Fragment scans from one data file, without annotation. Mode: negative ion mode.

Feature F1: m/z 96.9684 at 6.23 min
[78.958] 100
[96.968] 20

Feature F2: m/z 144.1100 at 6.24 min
[80.094] 1
[101.059] 1
[144.109] 100

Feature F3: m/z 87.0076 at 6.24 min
[59.013] 5
[63.906] 2
[72.992] 2
[87.007] 100

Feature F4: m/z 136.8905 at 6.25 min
[78.958] 1
[92.024] 1
[93.028] 1
[93.034] 7
[94.029] 1
[99.925] 2
[100.924] 1
[108.021] 3
[109.028] 1
[136.891] 100

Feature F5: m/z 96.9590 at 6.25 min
[78.958] 100
[96.959] 26

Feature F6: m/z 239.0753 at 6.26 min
[74.990] 4
[91.021] 12
[223.026] 100
[224.027] 13

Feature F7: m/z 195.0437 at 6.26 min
[87.041] 4
[88.013] 10
[88.047] 11
[89.020] 20
[89.054] 5
[96.968] 8
[112.014] 13
[113.021] 33
[114.026] 20
[130.991] 5
[149.060] 10
[160.841] 100
[164.082] 11
[176.895] 4
[195.045] 9

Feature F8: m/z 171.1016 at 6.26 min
[59.013] 1
[78.958] 2
[84.008] 2
[89.023] 22
[97.064] 1
[99.080] 1
[99.925] 3
[109.065] 1
[115.919] 2
[125.096] 3
[127.076] 4
[127.111] 8
[127.956] 1
[134.864] 1
[153.090] 2
[171.103] 100

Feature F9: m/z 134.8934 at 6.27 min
[92.024] 15
[99.925] 2
[107.036] 2
[134.893] 100

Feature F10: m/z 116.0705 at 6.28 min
[99.925] 100
[116.071] 7

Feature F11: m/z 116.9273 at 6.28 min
[99.925] 15
[100.925] 1
[116.927] 100

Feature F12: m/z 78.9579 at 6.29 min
[63.961] 1
[78.958] 100

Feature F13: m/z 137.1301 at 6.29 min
[78.958] 7
[93.034] 38
[94.028] 3
[99.925] 15
[108.021] 26
[137.130] 100

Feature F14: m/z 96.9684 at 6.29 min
[78.958] 100
[96.968] 19

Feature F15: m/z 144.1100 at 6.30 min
[52.980] 1
[83.049] 1
[100.967] 1
[101.060] 1
[144.111] 100

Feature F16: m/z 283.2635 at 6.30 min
[265.179] 1
[283.262] 100

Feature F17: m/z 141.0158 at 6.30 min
[59.013] 100
[141.017] 4

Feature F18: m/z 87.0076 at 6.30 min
[59.013] 5
[87.007] 100

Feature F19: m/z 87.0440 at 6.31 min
[59.013] 1
[87.044] 100

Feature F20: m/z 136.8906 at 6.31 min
[78.958] 1
[93.028] 1
[93.034] 5
[99.925] 2
[108.021] 2
[136.891] 100

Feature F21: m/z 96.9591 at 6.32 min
[78.958] 100
[96.959] 26

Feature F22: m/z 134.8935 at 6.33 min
[92.024] 10
[99.925] 2
[107.036] 1
[134.893] 100

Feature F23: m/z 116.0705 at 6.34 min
[99.925] 100
[116.070] 6

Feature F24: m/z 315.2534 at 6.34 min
[59.013] 2
[79.956] 4
[80.964] 2
[83.049] 5
[95.951] 3
[96.959] 12
[187.133] 2
[221.153] 8
[223.026] 3
[283.109] 38
[284.114] 3
[297.245] 7
[313.240] 4
[315.255] 100

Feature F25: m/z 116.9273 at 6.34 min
[99.925] 16
[100.925] 1
[116.927] 100

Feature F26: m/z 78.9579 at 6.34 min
[63.961] 1
[78.958] 100

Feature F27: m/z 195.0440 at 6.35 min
[88.014] 9
[88.047] 11
[89.020] 21
[109.064] 36
[111.080] 31
[112.014] 13
[113.021] 32
[114.026] 19
[125.095] 7
[130.992] 6
[138.067] 18
[160.841] 100
[167.143] 81
[179.107] 50
[180.113] 6
[195.046] 7

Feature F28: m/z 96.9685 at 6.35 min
[78.958] 100
[96.968] 21

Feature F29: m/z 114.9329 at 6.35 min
[59.013] 1
[71.013] 1
[71.049] 4
[97.931] 15
[114.933] 100

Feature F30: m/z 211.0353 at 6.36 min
[109.065] 26
[111.080] 28
[139.039] 5
[154.062] 71
[167.143] 100
[168.145] 6

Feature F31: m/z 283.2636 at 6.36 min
[265.179] 1
[283.262] 100

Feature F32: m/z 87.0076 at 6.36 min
[59.013] 6
[87.007] 100

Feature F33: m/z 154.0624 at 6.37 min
[59.013] 6
[95.049] 8
[139.039] 100
[140.042] 6
[154.062] 41

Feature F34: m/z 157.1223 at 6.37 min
[59.013] 2
[157.123] 100

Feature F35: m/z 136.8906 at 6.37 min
[78.958] 1
[93.028] 1
[93.034] 4
[99.925] 2
[100.925] 1
[108.021] 2
[136.891] 100

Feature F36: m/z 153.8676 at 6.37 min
[59.012] 5
[95.049] 8
[139.039] 100
[153.868] 44

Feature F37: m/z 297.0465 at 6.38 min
[59.013] 12
[74.989] 5
[96.959] 5
[112.936] 38
[149.009] 100
[150.008] 6
[183.012] 4
[195.137] 5
[223.026] 4
[264.984] 61
[265.983] 7
[279.092] 7
[279.197] 5
[281.013] 27
[282.018] 4
[282.995] 8
[297.047] 77

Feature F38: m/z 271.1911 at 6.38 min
[143.046] 6
[209.192] 100
[210.193] 9
[227.200] 4
[253.179] 96
[254.185] 9
[271.190] 89

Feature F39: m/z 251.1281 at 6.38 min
[165.091] 4
[177.092] 32
[217.087] 100
[218.090] 8
[219.103] 22
[251.128] 11

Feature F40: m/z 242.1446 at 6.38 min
[59.013] 20
[160.141] 100
[161.144] 6

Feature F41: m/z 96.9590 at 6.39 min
[78.958] 100
[96.959] 27

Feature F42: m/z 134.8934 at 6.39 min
[92.024] 7
[99.925] 2
[107.036] 1
[134.893] 100

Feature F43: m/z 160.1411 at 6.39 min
[160.110] 1
[160.141] 100
[160.173] 1

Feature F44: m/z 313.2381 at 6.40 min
[59.013] 2
[71.049] 1
[91.021] 5
[99.080] 4
[113.096] 1
[129.091] 7
[141.127] 1
[171.101] 1
[183.137] 11
[195.137] 1
[197.190] 1
[201.111] 2
[255.197] 2
[277.219] 2
[293.211] 2
[295.225] 9
[311.220] 2
[313.240] 100

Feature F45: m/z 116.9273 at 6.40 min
[99.925] 14
[100.924] 1
[116.927] 100

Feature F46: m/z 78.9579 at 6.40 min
[63.961] 1
[78.958] 100

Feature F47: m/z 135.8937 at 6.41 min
[78.958] 2
[92.024] 36
[93.028] 2
[93.034] 5
[99.925] 14
[100.925] 2
[135.894] 100

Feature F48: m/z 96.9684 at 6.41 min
[78.958] 100
[96.968] 19

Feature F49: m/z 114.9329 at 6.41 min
[59.013] 1
[71.013] 1
[71.049] 3
[97.931] 16
[114.933] 100

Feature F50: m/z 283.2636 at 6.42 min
[265.179] 1
[283.262] 100

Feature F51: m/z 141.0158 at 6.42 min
[59.013] 100

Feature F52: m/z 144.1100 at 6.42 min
[52.979] 1
[83.049] 1
[101.059] 2
[144.109] 100

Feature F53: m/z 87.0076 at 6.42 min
[59.013] 5
[87.007] 100

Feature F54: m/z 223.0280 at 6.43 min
[59.013] 1
[74.989] 8
[93.000] 3
[149.009] 5
[166.063] 1
[206.997] 4
[223.029] 100

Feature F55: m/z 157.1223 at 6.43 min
[59.013] 1
[157.123] 100

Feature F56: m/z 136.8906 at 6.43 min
[78.958] 1
[93.034] 2
[99.925] 2
[108.021] 1
[136.891] 100

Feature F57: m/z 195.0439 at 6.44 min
[88.014] 9
[88.047] 11
[89.020] 19
[89.054] 4
[109.065] 8
[111.080] 7
[112.014] 13
[113.021] 29
[114.026] 19
[130.992] 5
[137.092] 6
[160.841] 100
[167.143] 19
[179.107] 10
[195.045] 7

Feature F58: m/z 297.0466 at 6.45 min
[59.013] 8
[74.989] 5
[112.936] 15
[149.009] 100
[150.008] 5
[183.012] 4
[264.984] 58
[265.983] 8
[279.197] 5
[281.014] 28
[282.018] 4
[282.996] 7
[297.047] 75

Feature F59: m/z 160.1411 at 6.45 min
[146.035] 1
[160.141] 100

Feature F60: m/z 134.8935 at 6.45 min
[92.024] 7
[99.925] 2
[107.036] 1
[134.893] 100

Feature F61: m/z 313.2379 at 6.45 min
[59.013] 1
[71.049] 1
[91.021] 3
[99.080] 2
[127.111] 2
[129.091] 3
[141.127] 2
[171.101] 2
[183.137] 4
[185.117] 1
[201.112] 5
[251.239] 1
[255.197] 1
[277.214] 2
[293.210] 2
[295.225] 8
[311.221] 2
[313.240] 100

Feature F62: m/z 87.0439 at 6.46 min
[59.013] 2
[62.048] 1
[71.013] 1
[72.992] 1
[87.044] 100

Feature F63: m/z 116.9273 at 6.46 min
[99.925] 15
[100.925] 1
[116.927] 100

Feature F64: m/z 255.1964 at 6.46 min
[57.034] 2
[157.123] 3
[165.128] 3
[184.000] 3
[211.170] 2
[224.890] 4
[239.915] 3
[255.197] 100

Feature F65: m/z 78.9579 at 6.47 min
[63.961] 2
[78.958] 100

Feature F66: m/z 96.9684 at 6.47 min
[78.958] 100
[96.968] 20

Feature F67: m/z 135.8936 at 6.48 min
[78.958] 2
[92.024] 36
[93.027] 2
[93.034] 5
[99.925] 14
[100.925] 2
[135.894] 100

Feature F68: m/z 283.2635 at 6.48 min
[283.110] 1
[283.191] 1
[283.206] 1
[283.262] 100
[283.339] 1

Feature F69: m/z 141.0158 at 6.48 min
[59.013] 100

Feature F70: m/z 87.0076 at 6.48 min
[59.013] 5
[72.891] 3
[83.896] 3
[87.007] 100

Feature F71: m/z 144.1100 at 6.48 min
[52.980] 1
[57.033] 1
[61.987] 1
[62.042] 1
[77.872] 1
[80.995] 1
[83.049] 4
[98.913] 1
[99.081] 2
[101.059] 5
[144.109] 100

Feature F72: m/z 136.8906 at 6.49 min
[78.958] 1
[93.034] 3
[99.925] 2
[100.925] 1
[108.021] 1
[136.891] 100

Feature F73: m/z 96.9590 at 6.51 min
[78.958] 100
[96.959] 29

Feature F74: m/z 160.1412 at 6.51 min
[73.029] 1
[117.927] 1
[133.065] 1
[146.035] 4
[160.141] 100

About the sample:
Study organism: Rattus norvegicus
Instrument: Thermo Q Exactive HF-X Orbitrap
Preparation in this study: Cells washed with PBS, quenched in methanol, extracted with methanol:water 4:1 by freeze-thaw, reconstituted in methanol:water 7:3. HSS T3 reversed-phase UPLC, Q Exactive HF-X, positive and negative ESI, full scan m/z 75-1000 with data-dependent MS2.
Method: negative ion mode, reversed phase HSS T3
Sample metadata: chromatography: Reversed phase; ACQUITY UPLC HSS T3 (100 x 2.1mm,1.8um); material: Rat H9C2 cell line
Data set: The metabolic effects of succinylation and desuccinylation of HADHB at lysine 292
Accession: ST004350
